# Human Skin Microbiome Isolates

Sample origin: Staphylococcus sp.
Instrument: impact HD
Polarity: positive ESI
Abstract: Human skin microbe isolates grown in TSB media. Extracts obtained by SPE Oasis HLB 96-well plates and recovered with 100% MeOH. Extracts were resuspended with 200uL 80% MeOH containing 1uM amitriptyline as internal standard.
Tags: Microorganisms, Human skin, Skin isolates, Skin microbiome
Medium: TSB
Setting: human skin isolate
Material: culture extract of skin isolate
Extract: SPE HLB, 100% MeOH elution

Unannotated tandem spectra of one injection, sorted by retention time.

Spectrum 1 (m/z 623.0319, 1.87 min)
540.003:100 623.032:78 477.985:38 558.014:31 393.963:25 475.989:24 455.982:18 413.970:17 415.965:15 331.943:13 351.950:9 541.006:9 289.930:7 457.977:6

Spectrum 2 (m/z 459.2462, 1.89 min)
261.108:100 197.105:80 129.072:59 373.168:55 136.047:50 231.096:42 70.026:32 240.117:32 457.215:31 245.093:27 158.070:27 421.190:26 155.057:25 186.101:22

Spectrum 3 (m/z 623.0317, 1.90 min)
540.004:100 623.031:86 477.984:37 558.015:32 393.963:24 455.982:20 475.988:20 413.970:15 331.943:12 415.965:12 541.007:9 351.950:8 457.979:6 289.928:5

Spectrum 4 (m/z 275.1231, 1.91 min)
146.033:100 130.036:69 118.034:40 188.047:26 144.054:25 132.052:23 131.040:18 158.058:16 170.036:14 142.037:11 143.045:8 147.036:8 120.049:7 156.055:6

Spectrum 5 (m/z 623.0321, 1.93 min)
540.004:100 623.032:92 477.985:39 558.015:33 475.989:25 393.962:24 455.982:20 413.971:16 415.966:15 331.942:12 351.950:10 541.008:9 289.929:7 457.979:7

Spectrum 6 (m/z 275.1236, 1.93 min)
146.033:100 130.036:64 118.034:44 188.048:37 144.052:32 132.050:23 158.059:22 143.045:14 131.040:14 98.942:12 147.036:12 115.023:9 170.034:8 157.052:8

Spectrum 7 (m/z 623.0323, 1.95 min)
540.003:100 623.031:85 477.985:39 558.015:36 475.989:25 393.962:25 455.982:21 415.966:15 413.969:15 331.942:11 541.006:10 351.950:9 289.929:8 457.979:7

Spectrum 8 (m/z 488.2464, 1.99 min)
244.113:100 341.171:63 245.114:44 120.050:44 217.114:40 342.175:24 147.050:24 70.027:21 129.072:21 227.120:19 130.971:16 130.021:13 155.092:12 148.985:11

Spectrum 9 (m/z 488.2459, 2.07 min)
244.113:100 341.172:60 120.050:55 217.113:39 245.112:39 147.049:33 70.026:29 129.073:21 171.052:13 155.056:13 197.105:13 227.083:13 342.171:12 227.119:11

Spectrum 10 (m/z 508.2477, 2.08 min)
110.039:100 227.096:47 508.246:42 391.199:33 155.055:30 129.073:29 171.053:25 70.026:19 127.056:18 419.199:17 189.064:17 209.078:16 183.126:16 86.061:15

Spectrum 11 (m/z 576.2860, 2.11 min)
217.063:100 316.137:52 189.064:48 171.052:28 129.073:19 261.129:18 185.143:16 86.059:14 218.065:9 317.141:9 242.097:8 429.226:8 213.139:8 375.141:8

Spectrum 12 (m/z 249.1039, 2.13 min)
130.972:100 148.985:55 166.998:26 190.999:23 84.044:18 112.959:17 209.012:16 98.941:13 70.027:12 111.997:10 110.040:10 130.036:9 139.973:7 185.983:6
